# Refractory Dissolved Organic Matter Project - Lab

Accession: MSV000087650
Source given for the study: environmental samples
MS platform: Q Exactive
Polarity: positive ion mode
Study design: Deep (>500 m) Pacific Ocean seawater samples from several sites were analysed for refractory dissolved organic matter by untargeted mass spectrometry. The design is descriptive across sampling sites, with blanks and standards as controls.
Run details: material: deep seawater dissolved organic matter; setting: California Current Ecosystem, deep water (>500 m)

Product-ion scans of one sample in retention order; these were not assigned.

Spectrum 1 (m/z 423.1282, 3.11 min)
345.1061 9
345.1401 8
349.1397 13
359.1187 13
359.1578 12
360.1470 7
361.1782 6
363.1156 14
363.1592 9
373.1397 7
377.1320 19
377.1752 20
379.1437 9
387.1172 6
387.1566 9
391.1132 8
391.1511 15
404.2079 7
405.1210 37
405.1691 42
405.2060 9
423.1251 100

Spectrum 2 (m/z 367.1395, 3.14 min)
289.1161 11
293.1128 11
303.1271 11
304.1179 11
305.1487 13
306.1331 9
307.1284 24
317.1121 11
321.1086 16
321.1439 30
322.1253 13
331.1306 19
332.1133 10
335.1234 28
335.1601 11
339.1551 9
348.1468 10
348.1804 9
349.1032 9
349.1394 100
349.1779 31
350.1243 17

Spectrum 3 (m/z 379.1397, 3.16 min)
305.1130 13
305.1495 16
315.1274 12
317.1478 17
318.1345 14
319.1288 36
319.1642 17
329.1137 11
332.1118 12
333.1089 13
333.1446 43
334.1306 12
346.1360 11
347.1240 31
347.1614 20
351.1560 13
360.1463 19
360.1814 15
361.0964 14
361.1396 100
361.1772 52
362.1240 11

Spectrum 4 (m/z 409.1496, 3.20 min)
299.1296 5
303.1277 4
317.1107 7
319.1276 4
331.1283 7
335.1233 8
345.1421 12
346.1306 7
347.1585 5
349.1014 4
349.1397 17
359.1226 9
363.1162 7
363.1549 17
364.1417 5
373.1381 13
377.1335 14
391.1117 7
391.1499 44
391.1956 11
392.1362 5
409.1533 100

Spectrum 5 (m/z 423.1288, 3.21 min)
192.1020 6
331.1295 7
345.1423 10
349.1396 8
359.1189 11
359.1606 8
360.1472 7
361.1322 8
363.1183 11
363.1534 13
373.1412 7
377.1306 17
377.1754 13
387.1183 9
387.1599 15
391.1514 19
404.2139 11
405.1194 24
405.1676 42
405.2066 7
406.1554 7
423.1231 100

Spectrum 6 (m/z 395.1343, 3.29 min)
285.1135 5
313.1107 5
317.1102 11
321.1454 6
331.1246 12
331.1646 5
333.1423 6
335.1256 16
335.1619 6
345.1100 5
349.1401 24
349.1776 6
350.1238 6
350.1611 5
359.1207 11
359.1596 9
363.1206 17
363.1573 10
377.1327 42
377.1703 31
378.1137 7
395.1389 100

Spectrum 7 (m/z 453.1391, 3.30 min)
346.1273 24
347.1184 26
361.1393 30
371.1182 25
375.1162 27
375.1535 29
379.1507 23
389.1263 42
389.1699 26
390.1222 24
391.1419 24
393.1225 40
407.1418 61
407.1851 28
417.1279 30
417.1664 29
421.1219 21
421.1655 48
434.1872 23
435.1386 100
435.1866 99
436.1625 24

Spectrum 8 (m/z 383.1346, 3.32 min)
276.1225 18
277.1121 17
305.1120 22
309.1120 17
319.1297 38
320.1139 17
322.1310 21
323.1252 44
323.1598 20
333.1447 17
336.1462 27
337.1435 65
338.1229 25
347.1230 32
351.1200 26
351.1512 32
355.1210 19
364.1376 38
364.1777 18
365.1365 100
365.1765 70
366.1197 20

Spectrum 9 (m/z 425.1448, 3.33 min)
315.1260 9
333.1433 10
347.1252 13
347.1621 10
351.1217 11
351.1571 8
361.1375 18
364.1403 9
365.1365 22
375.1199 10
379.1513 28
379.1903 10
380.1383 8
380.1759 8
381.1653 10
389.1330 21
389.1766 9
393.1274 16
393.1699 12
407.1426 48
407.1911 26
425.1420 100

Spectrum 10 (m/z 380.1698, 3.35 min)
182.0811 9
303.1328 11
307.1302 10
317.1107 9
317.1480 8
318.1318 10
321.1465 18
334.1325 9
335.1286 19
335.1615 23
336.1504 9
345.1087 9
345.1443 11
346.1327 9
349.1412 25
362.1275 9
362.1645 10
363.1183 19
363.1569 56
363.1957 13
364.1390 12
380.1734 100

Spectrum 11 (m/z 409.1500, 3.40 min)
285.1119 5
299.1277 4
327.1220 5
331.1263 7
332.1139 4
335.1230 6
345.1386 7
346.1268 4
347.1620 6
349.1021 4
349.1387 13
359.1218 4
363.1152 5
363.1547 17
364.1356 7
373.1351 10
377.1344 12
377.1730 7
390.1586 4
391.1496 34
391.1896 10
409.1559 100

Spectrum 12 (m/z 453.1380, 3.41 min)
330.1327 23
361.1362 44
362.1225 23
363.1549 26
375.1184 42
375.1547 24
379.1517 31
389.1293 58
389.1714 25
391.1437 36
393.1297 40
393.1672 36
403.1489 30
407.1405 76
407.1821 30
409.1524 27
417.1258 23
417.1668 26
421.1639 42
435.1392 87
435.1842 100
436.1626 24

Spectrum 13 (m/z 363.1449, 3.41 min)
243.1001 13
257.1142 20
271.0987 14
271.1297 15
285.1150 13
289.1157 15
299.1304 27
303.0938 12
303.1324 37
317.1105 26
317.1472 54
318.1313 18
319.1656 15
327.1301 17
331.1296 41
331.1654 13
335.1263 19
335.1586 16
345.1056 32
345.1442 100
345.1823 24
346.1264 18

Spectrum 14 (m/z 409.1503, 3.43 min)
285.1088 6
303.1230 5
317.1077 5
331.1263 9
335.1211 6
345.1415 12
346.1314 6
347.1556 5
348.1450 4
349.1383 14
359.1225 8
363.1160 5
363.1563 18
364.1394 6
373.1353 11
377.1342 12
377.1717 6
391.1077 5
391.1489 42
391.1951 8
392.1343 5
409.1546 100

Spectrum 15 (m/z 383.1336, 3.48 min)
304.1188 24
305.1126 20
309.1131 19
309.1492 20
319.1279 27
320.1515 28
322.1324 28
323.1260 41
323.1642 21
333.1128 27
336.1825 26
337.1444 58
337.1796 26
347.1266 34
350.1263 19
351.1230 32
351.1585 29
355.1654 28
364.1375 47
364.1720 41
365.1398 100
365.1768 63

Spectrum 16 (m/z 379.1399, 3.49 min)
286.1470 17
305.1122 17
305.1487 18
315.1315 23
317.1475 26
318.1324 19
319.1285 53
319.1635 18
332.1509 16
333.1432 54
334.1306 23
337.1403 17
343.1259 25
346.1313 16
347.1236 68
347.1609 39
351.1537 17
360.1410 46
360.1798 27
361.0932 20
361.1372 100
361.1737 100

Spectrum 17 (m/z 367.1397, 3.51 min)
215.1047 11
261.1125 10
285.1125 10
289.1172 16
293.1132 20
293.1513 13
303.1232 22
304.1180 10
306.1343 14
307.1293 34
317.1137 13
321.1430 49
321.1817 11
322.1273 14
331.1235 17
335.1237 53
335.1599 25
348.1440 20
349.1390 100
349.1778 48
350.1227 16
350.1616 10

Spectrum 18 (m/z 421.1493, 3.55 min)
315.1266 4
317.1145 3
329.1468 3
331.1665 3
333.1432 3
343.1256 5
347.1244 4
357.1405 7
359.1150 3
359.1585 4
361.1403 8
361.1760 2
371.1226 3
375.1548 11
377.1722 3
385.1341 5
389.1308 6
389.1736 5
403.1468 20
403.1975 10
403.2316 3
421.1520 100

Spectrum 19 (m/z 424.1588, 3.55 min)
301.1090 24
319.1302 25
333.1434 31
347.1208 33
351.1198 32
351.1562 50
361.1339 47
362.1232 22
362.1613 23
365.1338 56
365.1714 33
375.1202 39
379.1510 74
389.1339 40
393.1248 48
393.1711 44
406.1544 29
406.2237 28
407.1399 100
407.1820 82
407.2264 35
424.1642 40

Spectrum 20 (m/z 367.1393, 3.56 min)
229.0854 14
261.1148 15
276.1230 14
285.1122 13
289.1151 17
293.1138 42
303.1273 17
304.1169 20
307.1289 43
307.1649 13
317.1136 19
321.1451 49
322.1296 19
331.1213 23
335.1248 47
335.1621 26
339.1598 13
348.1456 28
348.1830 14
349.1401 100
349.1785 55
350.1246 17

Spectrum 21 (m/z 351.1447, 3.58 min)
217.1222 11
227.1066 12
245.1136 20
259.0929 11
259.1306 15
269.1159 13
273.1080 13
277.1208 12
287.1254 23
288.1218 11
291.1313 31
301.1178 10
305.1098 14
305.1454 42
306.1321 24
315.1247 21
319.1282 49
323.1610 13
333.1048 16
333.1425 100
333.1814 18
334.1267 26

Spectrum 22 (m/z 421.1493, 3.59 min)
269.1183 4
315.1261 4
329.1452 4
333.1429 4
343.1263 6
347.1242 5
357.1398 6
359.1576 6
361.1345 9
371.1246 4
375.1540 11
376.1424 4
377.1221 4
377.1662 5
385.1345 6
389.1357 9
389.1749 5
393.1702 4
403.1078 4
403.1514 26
403.1956 11
421.1529 100

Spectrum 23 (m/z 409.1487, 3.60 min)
257.1167 4
285.1129 5
303.1304 5
317.1422 4
327.1263 5
331.1270 10
332.1145 5
335.1251 6
345.1423 10
346.1294 5
347.1583 4
348.1461 5
349.1404 15
355.1207 4
359.1249 5
363.1579 15
373.1374 7
377.1358 16
377.1725 6
391.1487 36
391.1944 12
409.1535 100

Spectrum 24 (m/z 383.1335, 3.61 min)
182.1167 12
304.1171 13
305.1147 12
309.1452 14
318.1314 19
319.1282 19
320.1498 12
322.1258 12
323.1278 22
336.1453 16
337.1403 46
337.1773 18
347.1246 12
347.1598 12
350.1233 12
351.1198 23
351.1557 18
364.1344 30
364.1734 19
365.1345 38
365.1775 47
383.1303 100

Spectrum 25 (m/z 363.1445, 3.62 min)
257.1149 21
271.0945 14
271.1309 15
285.1112 16
289.1140 15
299.1292 30
301.1525 13
303.1310 31
317.1074 19
317.1465 53
318.1319 16
319.1625 14
321.1438 13
327.1230 17
331.1288 38
331.1655 15
335.1234 12
335.1626 17
345.1034 23
345.1420 100
345.1805 28
346.1296 20

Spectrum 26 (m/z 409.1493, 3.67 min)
257.1167 4
271.0965 4
285.1132 6
303.1263 6
317.1436 5
327.1253 5
331.1283 8
335.1255 8
345.1371 11
346.1307 4
347.1574 5
348.1435 4
349.1397 15
359.1234 8
363.1572 16
364.1402 4
373.1318 11
377.1356 19
377.1736 7
391.1478 34
391.1957 11
409.1518 100

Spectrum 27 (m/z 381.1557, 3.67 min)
215.1053 14
303.1302 23
307.1291 16
317.1443 20
318.1333 17
321.1051 15
321.1440 38
331.1278 19
334.1285 14
335.1263 30
335.1622 29
336.1456 21
345.1431 28
349.1387 42
349.1757 14
353.1386 14
362.1235 23
362.1594 22
363.1144 31
363.1547 100
363.1938 29
364.1396 17

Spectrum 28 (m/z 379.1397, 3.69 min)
291.1357 22
297.1106 18
300.1220 21
305.1134 25
305.1518 18
315.1295 25
316.1520 22
318.1329 31
318.1704 22
319.1288 42
319.1673 20
332.1509 19
333.1439 67
334.1260 19
335.1606 23
343.1279 21
347.1229 45
347.1621 60
360.1442 56
360.1809 41
361.1367 88
361.1765 100

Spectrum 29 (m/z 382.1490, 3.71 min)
301.1055 23
309.1449 23
318.1343 32
320.1497 24
322.1305 24
323.1241 42
323.1628 33
336.1449 43
337.1424 88
337.1820 24
339.1621 22
347.1647 31
350.1250 41
351.1195 43
351.1544 48
355.1596 25
364.1394 63
364.1769 33
364.2124 25
365.1389 96
365.1768 100
366.1566 22

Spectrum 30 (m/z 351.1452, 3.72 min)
231.1001 13
241.1212 11
245.0792 11
245.1152 20
259.1057 13
259.1324 14
269.1161 12
273.1151 15
277.1172 15
280.1537 21
287.1281 31
291.1326 40
301.1174 12
305.1453 43
306.1331 18
315.1252 20
319.1289 54
323.1601 35
333.1003 14
333.1422 100
333.1805 14
334.1284 26
